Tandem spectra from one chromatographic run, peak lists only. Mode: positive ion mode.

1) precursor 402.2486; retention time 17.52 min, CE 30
88.112  100
102.128  51
107.967  25
129.019  21

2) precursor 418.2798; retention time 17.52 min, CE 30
88.112  100
74.096  40
59.060  37
86.408  28

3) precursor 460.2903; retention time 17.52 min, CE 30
88.112  100
159.065  97
383.314  91
119.085  83
59.060  49
102.128  41
250.263  32
124.074  30

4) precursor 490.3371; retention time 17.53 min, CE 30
88.112  100
59.060  33
60.110  20
275.128  19
118.402  19

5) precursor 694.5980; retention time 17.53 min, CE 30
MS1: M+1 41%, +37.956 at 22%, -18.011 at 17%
94.021  100
260.816  89
443.217  86

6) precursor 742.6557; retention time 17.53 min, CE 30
113.060  100
83.049  57
173.081  51
290.332  43
156.134  38
184.073  37

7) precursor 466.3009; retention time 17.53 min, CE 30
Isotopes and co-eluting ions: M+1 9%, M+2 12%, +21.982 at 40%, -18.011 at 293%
66.692  100
55.590  94
88.003  91
306.413  88
116.166  87

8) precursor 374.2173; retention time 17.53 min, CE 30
88.112  100
55.924  30
181.150  29
338.416  28

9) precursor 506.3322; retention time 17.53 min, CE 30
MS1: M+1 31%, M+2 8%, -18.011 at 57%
88.112  100
99.044  19
293.962  17
139.076  16

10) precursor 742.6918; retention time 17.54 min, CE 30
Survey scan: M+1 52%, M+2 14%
113.060  100
250.255  41
425.041  39
423.346  38
682.325  36
243.789  32
509.337  30
204.059  29

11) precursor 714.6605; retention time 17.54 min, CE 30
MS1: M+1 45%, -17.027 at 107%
113.059  100
173.081  33
83.049  17
293.852  16

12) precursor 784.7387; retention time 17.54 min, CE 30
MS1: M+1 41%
88.112  100
184.074  84
677.790  28
164.008  27
398.742  25
243.848  25
100.862  25
121.049  25

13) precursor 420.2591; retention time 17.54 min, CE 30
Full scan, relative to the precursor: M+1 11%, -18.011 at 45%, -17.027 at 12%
74.096  100
59.060  83
88.112  78
132.140  64
396.204  64

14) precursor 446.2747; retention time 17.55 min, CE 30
88.112  100
102.127  35
141.669  16
157.000  15
95.807  14
62.537  14

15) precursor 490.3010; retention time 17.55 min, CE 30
88.112  100
59.060  39
59.715  21
184.242  21
278.941  20
416.528  19
102.332  18

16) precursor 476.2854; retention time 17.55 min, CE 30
88.112  100
59.060  44
64.087  35
469.673  31

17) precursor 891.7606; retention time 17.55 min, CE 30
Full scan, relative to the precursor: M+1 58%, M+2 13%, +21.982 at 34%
666.633  100
184.073  64
684.641  53
364.417  50
335.972  45
273.980  45
151.003  42

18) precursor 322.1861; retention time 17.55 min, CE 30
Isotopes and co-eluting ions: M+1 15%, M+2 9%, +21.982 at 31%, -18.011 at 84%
96.383  100
165.802  99
67.120  98
85.060  98
213.187  96
199.569  96

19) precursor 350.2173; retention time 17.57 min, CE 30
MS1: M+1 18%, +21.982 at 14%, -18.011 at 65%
58.021  100
259.122  91
158.676  89
241.164  88
89.767  86
107.526  81

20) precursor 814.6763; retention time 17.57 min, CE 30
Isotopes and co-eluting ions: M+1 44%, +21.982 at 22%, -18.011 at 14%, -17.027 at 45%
184.074  100
250.254  90
616.607  38
131.848  31
238.253  28
175.120  26
149.985  23

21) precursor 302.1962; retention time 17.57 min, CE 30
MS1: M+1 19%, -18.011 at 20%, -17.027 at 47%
290.458  100

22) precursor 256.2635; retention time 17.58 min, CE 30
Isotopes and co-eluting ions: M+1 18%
256.263  100
85.773  16
64.650  15
108.142  15

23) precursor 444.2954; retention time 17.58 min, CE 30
88.112  100
102.128  60
59.060  29
133.854  26

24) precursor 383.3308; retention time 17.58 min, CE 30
383.330  100
102.128  29
95.086  22
83.009  16
323.056  16
122.091  15
95.021  15

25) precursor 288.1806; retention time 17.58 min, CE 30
106.086  100
88.076  29
227.201  25
153.842  10

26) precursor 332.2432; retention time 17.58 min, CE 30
88.112  100
324.513  98
58.412  82
173.319  77
257.011  76
93.809  75
94.570  73

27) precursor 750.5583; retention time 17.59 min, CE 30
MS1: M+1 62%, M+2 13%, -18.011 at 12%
88.112  100
102.128  4
270.765  3

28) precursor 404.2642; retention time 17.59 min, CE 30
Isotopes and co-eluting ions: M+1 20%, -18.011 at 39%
88.112  100
210.158  19
131.704  17
66.561  17
96.319  17
50.571  16

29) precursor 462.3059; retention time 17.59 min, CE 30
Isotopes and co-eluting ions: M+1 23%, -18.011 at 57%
88.112  100
102.127  50
68.925  36
125.921  29
86.084  29

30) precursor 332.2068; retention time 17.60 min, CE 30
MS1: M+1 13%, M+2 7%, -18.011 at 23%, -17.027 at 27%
88.112  100
154.243  35
65.327  31
64.348  29
107.926  29
58.202  27

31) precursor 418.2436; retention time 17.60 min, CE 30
88.112  100
74.096  33
102.128  30
59.060  29
301.235  28
327.087  27

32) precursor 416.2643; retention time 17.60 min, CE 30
88.112  100
151.510  32
158.712  27
67.246  27
75.759  27
213.370  27
94.810  26
101.748  25

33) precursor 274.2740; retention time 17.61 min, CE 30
274.273  100
175.605  13
113.060  13
79.353  11
132.603  11

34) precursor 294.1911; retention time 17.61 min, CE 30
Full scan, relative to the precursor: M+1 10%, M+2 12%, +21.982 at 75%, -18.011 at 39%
74.171  100
235.736  89
167.745  86
249.035  80

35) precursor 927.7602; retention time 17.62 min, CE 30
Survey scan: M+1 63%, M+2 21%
508.254  100
112.292  84

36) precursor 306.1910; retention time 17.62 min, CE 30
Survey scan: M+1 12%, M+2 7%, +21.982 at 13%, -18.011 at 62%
117.095  100
81.004  99
61.302  97

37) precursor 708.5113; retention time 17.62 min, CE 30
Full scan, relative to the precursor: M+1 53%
551.327  100
495.267  68
607.393  53
663.456  32
439.201  12
552.334  9

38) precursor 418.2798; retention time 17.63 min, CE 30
88.112  100
59.060  28
102.128  26
263.907  26

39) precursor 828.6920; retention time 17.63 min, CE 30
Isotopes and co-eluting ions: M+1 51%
184.074  100
113.060  33
532.167  24
96.966  21

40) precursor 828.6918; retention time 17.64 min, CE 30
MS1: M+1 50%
184.073  100
172.061  4

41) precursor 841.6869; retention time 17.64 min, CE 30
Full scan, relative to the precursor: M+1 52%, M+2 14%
184.073  100
143.154  42
316.940  40
222.268  40

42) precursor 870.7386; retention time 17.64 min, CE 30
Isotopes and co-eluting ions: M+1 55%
649.971  100
242.756  99
529.412  92

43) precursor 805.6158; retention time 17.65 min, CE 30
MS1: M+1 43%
805.616  100
184.073  11
745.596  5
701.602  3
185.077  1

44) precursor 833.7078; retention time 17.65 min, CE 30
184.073  100
185.076  15
355.071  10
605.583  7
356.069  7
299.062  6
186.078  5
300.060  4

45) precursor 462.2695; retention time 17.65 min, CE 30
88.112  100
102.128  56
59.060  37
314.005  31
64.009  27

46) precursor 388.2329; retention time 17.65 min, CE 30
88.112  100
50.583  14
92.757  14
58.979  13
307.183  13

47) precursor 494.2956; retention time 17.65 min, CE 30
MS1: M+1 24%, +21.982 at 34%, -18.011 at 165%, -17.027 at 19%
102.127  100
199.815  69
195.205  63
469.781  62

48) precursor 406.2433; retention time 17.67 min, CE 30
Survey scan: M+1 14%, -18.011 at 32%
88.112  100
140.904  32
102.128  32
94.098  30

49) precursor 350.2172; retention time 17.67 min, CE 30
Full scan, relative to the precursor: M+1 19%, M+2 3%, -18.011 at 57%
128.149  100
77.240  98
205.032  92
53.216  90
84.649  90

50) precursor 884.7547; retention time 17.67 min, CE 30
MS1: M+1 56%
102.127  100
702.634  46
867.039  20
496.223  16
353.019  16

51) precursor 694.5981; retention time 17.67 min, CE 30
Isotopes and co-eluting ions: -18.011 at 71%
671.509  100

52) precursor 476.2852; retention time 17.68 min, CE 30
88.112  100
59.060  40
60.677  35
82.406  33
58.465  31

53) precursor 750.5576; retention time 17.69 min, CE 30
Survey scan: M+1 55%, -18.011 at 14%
88.112  100
98.849  4
128.340  3
445.842  3
81.513  3
202.497  3
110.375  3

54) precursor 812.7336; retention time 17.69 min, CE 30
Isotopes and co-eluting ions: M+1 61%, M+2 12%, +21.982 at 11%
250.253  100
102.128  86
251.256  81
632.627  28
252.258  17
238.253  13
634.649  12
239.258  11
631.618  11
184.075  9

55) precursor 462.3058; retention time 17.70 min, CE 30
88.112  100
102.128  64
144.412  26
58.256  25
133.183  25
403.516  24
113.617  23
134.234  21
140.919  21
251.665  21

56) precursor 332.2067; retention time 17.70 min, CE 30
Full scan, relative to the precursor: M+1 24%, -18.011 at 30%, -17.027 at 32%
88.112  100
70.992  56
90.006  50

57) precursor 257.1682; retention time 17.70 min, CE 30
257.168  100
170.966  18
66.953  17
89.877  17

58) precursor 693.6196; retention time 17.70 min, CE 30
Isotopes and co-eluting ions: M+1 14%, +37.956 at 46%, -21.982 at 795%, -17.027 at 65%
693.617  100
250.891  12
384.042  11
329.780  11

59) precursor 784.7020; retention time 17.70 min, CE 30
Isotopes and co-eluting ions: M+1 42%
184.073  100
172.060  53
149.132  44
164.038  39
122.105  35
193.956  32

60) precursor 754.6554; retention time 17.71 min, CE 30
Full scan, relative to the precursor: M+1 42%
184.073  100
119.150  63
576.341  61

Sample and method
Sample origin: Caenorhabditis elegans
Instrument: Thermo Orbitrap ID-X Tribrid
Study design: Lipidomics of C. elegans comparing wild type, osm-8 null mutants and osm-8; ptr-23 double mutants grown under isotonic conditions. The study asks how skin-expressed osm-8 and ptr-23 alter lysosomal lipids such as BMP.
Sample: material: whole worms (day 1 adults); medium: NGM plates with OP50, 51 mM NaCl; time: day 1 adult; method: positive mode lipidomics, C18; genotype: osm-8(dr170) ptr-23(dr180) double mutant
Data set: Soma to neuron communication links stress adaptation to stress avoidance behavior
